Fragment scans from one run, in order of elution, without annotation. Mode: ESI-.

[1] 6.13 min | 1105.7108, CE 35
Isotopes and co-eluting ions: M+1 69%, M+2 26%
(154.181, 0.12)
(178.892, 0.17)
(224.077, 0.13)
(250.119, 0.18)
(350.677, 0.13)
(364.782, 0.13)
(495.445, 0.14)
(1015.689, 0.30)
(1059.705, 1.00)

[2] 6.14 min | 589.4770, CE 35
(92.864, 0.26)
(112.985, 1.00)
(158.120, 0.27)
(205.217, 0.31)
(248.959, 0.47)
(258.263, 0.28)
(265.303, 0.25)
(307.905, 0.27)
(310.184, 0.35)

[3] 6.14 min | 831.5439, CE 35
(89.921, 0.15)
(99.066, 0.16)
(109.933, 0.20)
(112.985, 0.49)
(128.882, 0.22)
(145.179, 0.25)
(152.102, 0.32)
(177.948, 0.33)
(546.463, 0.40)
(785.616, 1.00)

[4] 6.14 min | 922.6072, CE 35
(100.089, 0.18)
(198.813, 0.30)
(412.206, 0.37)
(506.919, 0.38)
(565.431, 0.36)
(579.114, 0.45)
(707.984, 0.39)
(856.709, 0.36)
(876.602, 1.00)

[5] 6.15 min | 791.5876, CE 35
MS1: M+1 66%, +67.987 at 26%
(168.113, 0.06)
(186.124, 0.06)
(397.243, 0.09)
(433.377, 0.08)
(516.451, 0.28)
(534.461, 0.26)
(564.474, 0.15)
(736.157, 0.06)
(745.401, 0.06)
(745.582, 1.00)

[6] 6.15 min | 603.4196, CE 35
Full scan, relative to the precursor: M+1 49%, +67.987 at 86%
(178.001, 0.20)
(227.200, 0.80)
(231.934, 0.18)
(276.863, 0.19)
(341.365, 0.17)
(348.030, 0.17)
(390.899, 0.17)
(467.446, 0.67)
(535.432, 1.00)
(557.494, 0.44)

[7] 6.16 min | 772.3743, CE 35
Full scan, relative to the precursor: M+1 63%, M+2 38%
(100.933, 0.30)
(115.920, 0.16)
(158.975, 0.42)
(343.322, 0.16)
(344.805, 0.18)
(395.080, 0.15)
(462.284, 0.69)
(492.028, 0.17)
(594.381, 1.00)
(726.477, 0.79)

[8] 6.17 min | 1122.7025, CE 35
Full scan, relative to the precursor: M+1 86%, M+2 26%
(169.156, 0.17)
(179.997, 0.16)
(247.126, 0.19)
(330.908, 0.19)
(418.205, 0.22)
(887.511, 0.22)
(943.831, 0.20)
(1042.695, 0.64)
(1059.697, 0.29)
(1086.722, 1.00)

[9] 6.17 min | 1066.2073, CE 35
(115.920, 0.68)
(158.975, 1.00)
(334.052, 0.78)
(337.106, 0.73)
(635.808, 0.85)
(638.278, 0.76)
(797.642, 0.73)
(882.539, 0.72)
(899.629, 0.75)
(998.989, 0.76)

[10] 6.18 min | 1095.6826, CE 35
(127.855, 0.05)
(128.033, 0.05)
(214.118, 0.08)
(232.245, 0.07)
(407.987, 0.06)
(497.708, 0.07)
(550.266, 0.09)
(604.040, 0.07)
(1015.679, 0.48)
(1059.707, 1.00)

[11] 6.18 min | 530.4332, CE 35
(79.021, 0.42)
(84.009, 1.00)
(84.041, 0.38)
(137.888, 0.33)
(197.225, 0.35)
(198.044, 0.36)
(202.784, 0.39)
(443.382, 0.38)
(509.441, 0.44)

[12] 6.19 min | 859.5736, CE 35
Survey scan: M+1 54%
(248.206, 0.84)
(282.079, 0.93)
(294.842, 0.77)
(384.104, 0.87)
(389.937, 0.81)
(398.653, 0.88)
(725.052, 0.83)
(725.132, 1.00)
(807.631, 0.93)
(833.008, 0.99)

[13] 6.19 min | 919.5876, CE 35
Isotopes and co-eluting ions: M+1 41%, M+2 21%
(100.933, 0.75)
(115.920, 0.25)
(158.975, 1.00)
(190.110, 0.28)
(293.826, 0.33)
(340.400, 0.32)
(365.364, 0.36)
(381.650, 0.33)
(429.841, 0.35)
(873.709, 0.38)

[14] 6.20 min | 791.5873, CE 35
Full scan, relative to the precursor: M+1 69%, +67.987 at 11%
(168.113, 0.08)
(309.688, 0.07)
(334.909, 0.07)
(516.451, 0.19)
(518.578, 0.07)
(527.885, 0.07)
(534.463, 0.24)
(564.471, 0.13)
(745.400, 0.11)
(745.582, 1.00)

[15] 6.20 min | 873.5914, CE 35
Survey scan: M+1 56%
(112.985, 1.00)
(237.770, 0.30)
(299.181, 0.30)
(370.390, 0.31)
(414.462, 0.33)
(427.722, 0.32)
(460.974, 0.34)
(585.564, 0.34)
(690.408, 0.33)
(852.296, 0.32)

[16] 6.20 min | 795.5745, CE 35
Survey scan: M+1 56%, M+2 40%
(186.123, 0.07)
(411.258, 0.10)
(433.378, 0.06)
(502.438, 0.06)
(516.451, 0.34)
(534.461, 0.29)
(564.473, 0.08)
(759.597, 1.00)
(759.670, 0.07)
(795.573, 0.64)

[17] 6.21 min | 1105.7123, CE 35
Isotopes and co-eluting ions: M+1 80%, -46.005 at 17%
(116.131, 0.09)
(169.829, 0.12)
(213.241, 0.14)
(258.752, 0.14)
(464.194, 0.17)
(863.128, 0.18)
(958.508, 0.17)
(999.367, 0.18)
(1015.683, 0.57)
(1059.705, 1.00)

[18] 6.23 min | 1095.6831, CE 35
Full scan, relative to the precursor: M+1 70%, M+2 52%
(380.934, 0.08)
(494.872, 0.07)
(536.251, 0.07)
(664.543, 0.08)
(675.559, 0.08)
(826.332, 0.07)
(854.502, 0.10)
(1015.679, 0.39)
(1048.223, 0.08)
(1059.706, 1.00)

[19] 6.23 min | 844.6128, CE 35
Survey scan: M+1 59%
(92.037, 0.07)
(222.913, 0.14)
(460.725, 0.17)
(517.457, 0.22)
(535.463, 0.23)
(632.680, 0.14)
(760.601, 1.00)

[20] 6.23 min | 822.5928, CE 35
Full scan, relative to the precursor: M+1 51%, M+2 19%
(418.359, 0.44)
(426.238, 0.46)
(432.127, 0.40)
(445.439, 0.42)
(565.253, 0.40)
(593.673, 0.43)
(646.866, 0.47)
(747.556, 0.53)
(759.600, 0.52)
(822.592, 1.00)

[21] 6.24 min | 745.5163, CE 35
(104.917, 0.17)
(104.921, 0.21)
(116.158, 0.17)
(129.868, 0.22)
(153.998, 0.20)
(168.042, 0.37)
(189.955, 0.23)
(255.231, 0.49)
(440.702, 0.26)
(687.542, 1.00)

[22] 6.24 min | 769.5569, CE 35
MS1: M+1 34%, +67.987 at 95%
(372.906, 0.20)
(537.661, 0.20)
(554.449, 0.19)
(603.931, 0.20)
(696.166, 0.20)
(702.948, 0.21)
(705.500, 0.34)
(713.205, 0.19)
(733.584, 0.66)
(769.552, 1.00)

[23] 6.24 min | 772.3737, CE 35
(100.933, 0.36)
(115.920, 0.21)
(158.974, 0.62)
(375.236, 0.17)
(462.284, 0.85)
(489.326, 0.19)
(594.381, 1.00)
(697.852, 0.17)
(726.477, 0.63)
(726.550, 0.85)

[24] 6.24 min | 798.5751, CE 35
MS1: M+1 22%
(116.071, 0.08)
(241.216, 0.13)
(516.451, 0.14)
(517.455, 0.31)
(534.463, 0.06)
(535.465, 0.28)
(662.472, 0.10)
(760.601, 1.00)
(762.606, 0.14)
(798.575, 0.76)

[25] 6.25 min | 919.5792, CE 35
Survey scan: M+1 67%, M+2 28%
(100.933, 0.57)
(115.920, 0.55)
(140.951, 0.04)
(158.975, 1.00)
(198.966, 0.04)
(374.096, 0.04)
(440.976, 0.04)
(534.409, 0.04)
(645.086, 0.04)
(741.605, 0.06)

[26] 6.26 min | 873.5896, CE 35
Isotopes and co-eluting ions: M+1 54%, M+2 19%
(112.985, 1.00)
(240.990, 0.05)
(323.165, 0.06)
(387.834, 0.06)
(389.984, 0.08)
(434.914, 0.06)
(708.920, 0.06)
(759.596, 0.20)
(794.745, 0.07)
(801.309, 0.06)

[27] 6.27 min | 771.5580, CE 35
(168.112, 0.19)
(217.185, 0.19)
(275.194, 0.16)
(490.437, 0.56)
(508.448, 0.38)
(648.626, 0.20)
(733.583, 0.93)
(735.587, 0.38)
(747.829, 0.20)
(771.558, 1.00)

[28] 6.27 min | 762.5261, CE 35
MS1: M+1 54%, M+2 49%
(90.876, 0.08)
(99.897, 0.10)
(125.107, 0.10)
(248.730, 0.15)
(253.899, 0.18)
(255.057, 0.17)
(328.927, 0.16)
(716.565, 0.60)
(726.551, 0.71)
(762.525, 1.00)

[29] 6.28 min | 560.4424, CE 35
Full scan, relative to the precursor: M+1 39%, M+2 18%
(85.898, 0.10)
(87.949, 0.13)
(112.985, 1.00)
(134.983, 0.12)
(190.786, 0.12)
(226.013, 0.12)
(305.892, 0.11)
(384.684, 0.10)
(524.466, 0.26)
(560.441, 0.25)

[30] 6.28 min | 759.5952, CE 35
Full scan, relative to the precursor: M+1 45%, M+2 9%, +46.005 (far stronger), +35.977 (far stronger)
(85.987, 0.19)
(105.855, 0.24)
(131.877, 0.31)
(207.041, 0.33)
(302.677, 0.35)
(534.461, 0.54)
(691.534, 0.62)
(759.601, 1.00)

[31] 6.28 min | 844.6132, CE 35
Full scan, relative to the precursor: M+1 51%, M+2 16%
(100.933, 0.05)
(116.071, 0.04)
(158.975, 0.07)
(168.113, 0.10)
(186.124, 0.08)
(411.259, 0.08)
(516.451, 0.40)
(534.462, 0.30)
(564.472, 0.21)
(759.597, 1.00)

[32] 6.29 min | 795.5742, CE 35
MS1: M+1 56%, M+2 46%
(168.113, 0.07)
(186.123, 0.05)
(364.356, 0.05)
(411.259, 0.07)
(433.377, 0.04)
(516.451, 0.40)
(534.461, 0.35)
(564.472, 0.11)
(759.597, 1.00)
(795.574, 0.70)

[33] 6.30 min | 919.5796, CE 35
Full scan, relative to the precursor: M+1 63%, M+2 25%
(99.925, 0.03)
(100.933, 0.71)
(115.920, 0.44)
(158.975, 1.00)
(244.080, 0.03)
(439.037, 0.03)
(688.081, 0.03)
(734.308, 0.03)
(741.602, 0.04)
(751.359, 0.03)

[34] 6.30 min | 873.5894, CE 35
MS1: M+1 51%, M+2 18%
(112.985, 1.00)
(219.193, 0.06)
(282.971, 0.06)
(411.384, 0.06)
(489.229, 0.05)
(507.105, 0.06)
(551.333, 0.07)
(759.597, 0.20)
(762.194, 0.06)
(873.583, 0.06)

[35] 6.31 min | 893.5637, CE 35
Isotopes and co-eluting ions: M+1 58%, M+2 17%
(100.933, 0.68)
(115.920, 0.35)
(133.163, 0.17)
(158.974, 1.00)
(200.059, 0.18)
(315.704, 0.16)
(334.352, 0.17)
(343.675, 0.17)
(357.272, 0.17)
(623.978, 0.18)

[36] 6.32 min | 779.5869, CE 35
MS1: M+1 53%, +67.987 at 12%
(168.113, 0.05)
(186.123, 0.04)
(298.248, 0.03)
(338.341, 0.06)
(407.361, 0.04)
(411.259, 0.04)
(490.435, 0.32)
(508.446, 0.25)
(538.456, 0.13)
(733.582, 1.00)

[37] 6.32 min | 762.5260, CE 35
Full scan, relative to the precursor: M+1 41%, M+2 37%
(132.969, 0.08)
(283.309, 0.08)
(315.675, 0.09)
(390.468, 0.09)
(506.363, 0.10)
(546.486, 0.15)
(637.899, 0.08)
(698.958, 0.11)
(726.550, 0.98)
(762.527, 1.00)

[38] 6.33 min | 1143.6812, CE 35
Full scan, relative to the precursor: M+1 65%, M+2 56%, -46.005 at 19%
(132.956, 0.13)
(145.866, 0.11)
(149.808, 0.11)
(313.848, 0.16)
(319.066, 0.16)
(496.592, 0.17)
(1064.675, 0.26)
(1108.711, 1.00)

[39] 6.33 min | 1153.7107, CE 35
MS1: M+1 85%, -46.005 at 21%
(321.837, 0.17)
(401.888, 0.20)
(451.982, 0.17)
(634.006, 0.17)
(767.269, 0.18)
(899.671, 0.19)
(1012.558, 0.22)
(1063.686, 0.20)
(1107.703, 1.00)
(1127.484, 0.20)

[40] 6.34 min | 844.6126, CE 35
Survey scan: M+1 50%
(100.933, 0.07)
(108.913, 0.07)
(110.057, 0.07)
(183.197, 0.10)
(233.736, 0.09)
(517.453, 0.35)
(547.621, 0.13)
(549.857, 0.11)
(760.601, 1.00)
(785.034, 0.11)

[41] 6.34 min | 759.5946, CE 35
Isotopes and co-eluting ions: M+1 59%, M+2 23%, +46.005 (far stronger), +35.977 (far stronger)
(107.142, 0.34)
(140.976, 0.43)
(143.185, 0.40)
(162.039, 0.44)
(189.797, 0.49)
(214.868, 0.62)
(244.269, 0.67)
(691.534, 1.00)
(759.599, 0.92)

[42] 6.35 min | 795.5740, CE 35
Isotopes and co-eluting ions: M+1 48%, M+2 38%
(130.086, 0.05)
(168.113, 0.06)
(186.123, 0.06)
(411.258, 0.08)
(433.376, 0.05)
(516.451, 0.44)
(534.461, 0.46)
(564.472, 0.11)
(759.597, 1.00)
(795.573, 0.69)

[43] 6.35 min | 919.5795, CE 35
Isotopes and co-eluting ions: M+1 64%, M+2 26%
(100.933, 0.73)
(104.863, 0.05)
(115.920, 0.47)
(158.974, 1.00)
(180.070, 0.04)
(192.920, 0.04)
(326.706, 0.05)
(362.032, 0.05)
(385.035, 0.05)
(575.929, 0.05)

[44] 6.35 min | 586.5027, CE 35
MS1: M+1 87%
(205.222, 0.43)
(216.157, 0.41)
(328.283, 1.00)
(370.276, 0.39)
(401.778, 0.44)
(426.865, 0.43)
(480.295, 0.77)
(540.350, 0.54)

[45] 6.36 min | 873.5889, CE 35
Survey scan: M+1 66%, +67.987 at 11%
(112.985, 1.00)
(199.223, 0.08)
(257.962, 0.10)
(291.296, 0.09)
(306.824, 0.11)
(436.764, 0.10)
(437.830, 0.09)
(439.405, 0.10)
(451.035, 0.11)
(704.401, 0.11)

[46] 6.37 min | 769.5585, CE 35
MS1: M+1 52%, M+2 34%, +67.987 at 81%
(130.086, 0.08)
(404.086, 0.08)
(411.260, 0.10)
(490.435, 0.32)
(508.446, 0.36)
(538.455, 0.14)
(673.745, 0.07)
(705.497, 0.13)
(733.581, 1.00)
(769.557, 0.65)

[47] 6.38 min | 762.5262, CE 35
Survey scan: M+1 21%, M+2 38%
(111.151, 0.09)
(164.964, 0.11)
(221.152, 0.12)
(224.913, 0.13)
(270.756, 0.14)
(284.766, 0.15)
(486.290, 0.19)
(544.173, 0.15)
(726.550, 0.64)
(762.528, 1.00)

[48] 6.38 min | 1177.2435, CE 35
(109.925, 0.49)
(179.847, 0.74)
(349.873, 0.90)
(614.567, 0.99)
(711.802, 1.00)

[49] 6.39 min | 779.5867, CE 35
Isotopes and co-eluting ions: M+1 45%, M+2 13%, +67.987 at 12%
(130.086, 0.04)
(168.113, 0.03)
(411.260, 0.05)
(490.435, 0.19)
(504.450, 0.03)
(508.446, 0.22)
(538.456, 0.13)
(573.904, 0.03)
(733.581, 1.00)
(733.657, 0.04)

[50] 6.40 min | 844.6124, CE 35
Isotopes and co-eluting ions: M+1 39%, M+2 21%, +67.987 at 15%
(150.015, 0.24)
(158.975, 0.27)
(243.221, 0.32)
(272.714, 0.29)
(365.363, 0.31)
(399.997, 0.28)
(647.350, 0.31)
(659.449, 0.29)
(760.599, 1.00)
(832.546, 0.33)

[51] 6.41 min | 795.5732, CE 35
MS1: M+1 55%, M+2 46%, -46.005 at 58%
(130.086, 0.04)
(168.113, 0.05)
(186.123, 0.07)
(411.259, 0.06)
(433.379, 0.04)
(516.451, 0.35)
(534.462, 0.32)
(564.472, 0.08)
(759.597, 1.00)
(795.574, 0.55)

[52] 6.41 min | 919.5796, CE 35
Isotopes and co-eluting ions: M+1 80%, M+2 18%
(100.933, 0.88)
(115.920, 0.42)
(158.974, 1.00)
(588.125, 0.18)
(615.470, 0.17)
(640.751, 0.21)
(741.605, 0.43)
(837.694, 0.20)
(839.421, 0.20)
(886.967, 0.20)

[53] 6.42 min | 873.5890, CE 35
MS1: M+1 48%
(102.956, 0.50)
(112.985, 1.00)
(209.052, 0.21)
(241.997, 0.20)
(399.439, 0.26)
(572.604, 0.24)
(593.149, 0.24)
(645.555, 0.44)
(649.728, 0.24)
(687.540, 0.33)

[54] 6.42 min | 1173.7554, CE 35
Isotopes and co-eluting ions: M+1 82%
(257.153, 0.16)
(277.179, 0.03)
(387.215, 0.04)
(459.236, 0.01)
(605.382, 0.03)
(677.401, 0.01)
(895.572, 0.02)
(955.590, 0.03)
(1117.698, 0.01)
(1173.755, 1.00)

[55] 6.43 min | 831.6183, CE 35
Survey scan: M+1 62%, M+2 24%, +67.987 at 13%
(156.981, 0.05)
(168.113, 0.07)
(287.054, 0.06)
(298.249, 0.07)
(542.467, 0.19)
(560.476, 0.17)
(590.485, 0.09)
(687.541, 0.08)
(750.591, 0.06)
(785.613, 1.00)

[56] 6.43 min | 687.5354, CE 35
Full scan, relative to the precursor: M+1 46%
(134.944, 0.43)
(271.923, 0.45)
(326.158, 0.47)
(464.423, 0.41)
(509.326, 1.00)
(541.509, 0.45)
(618.393, 0.50)
(641.419, 0.67)
(687.540, 0.64)

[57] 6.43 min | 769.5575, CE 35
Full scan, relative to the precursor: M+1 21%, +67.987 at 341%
(134.087, 0.25)
(197.249, 0.30)
(359.678, 0.30)
(368.841, 0.37)
(437.144, 0.36)
(591.146, 0.32)
(705.493, 0.46)
(733.582, 0.71)
(745.814, 0.33)
(769.554, 1.00)

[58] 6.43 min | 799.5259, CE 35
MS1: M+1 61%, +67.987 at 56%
(96.959, 1.00)
(162.898, 0.21)
(174.829, 0.21)
(262.046, 0.29)
(296.195, 0.26)
(490.989, 0.33)
(661.968, 0.26)
(673.803, 0.30)
(711.829, 0.26)
(799.528, 0.32)

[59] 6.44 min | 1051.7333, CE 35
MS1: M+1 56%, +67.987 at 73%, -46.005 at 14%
(185.137, 0.21)
(367.100, 0.22)
(406.807, 0.24)
(435.083, 0.21)
(495.242, 0.52)
(641.497, 0.22)
(917.676, 0.99)
(961.702, 1.00)
(1005.734, 0.29)
(1026.027, 0.24)

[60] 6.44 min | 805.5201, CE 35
(168.113, 0.05)
(186.123, 0.05)
(409.340, 0.03)
(411.258, 0.05)
(516.450, 0.26)
(534.461, 0.24)
(564.471, 0.14)
(627.517, 0.27)
(645.553, 0.14)
(759.598, 1.00)

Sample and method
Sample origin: Homo sapiens
Acquired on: Obitrap ID-X Tribrid
Study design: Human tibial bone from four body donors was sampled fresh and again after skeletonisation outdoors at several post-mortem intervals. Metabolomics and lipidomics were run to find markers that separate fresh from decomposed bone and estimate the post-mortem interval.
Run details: clinical group: deceased body donor; material: tibial bone; decomposition stage: Skeletonised; method: HILIC, negative ESI, metabolomics; time: 219 days post-mortem
Title: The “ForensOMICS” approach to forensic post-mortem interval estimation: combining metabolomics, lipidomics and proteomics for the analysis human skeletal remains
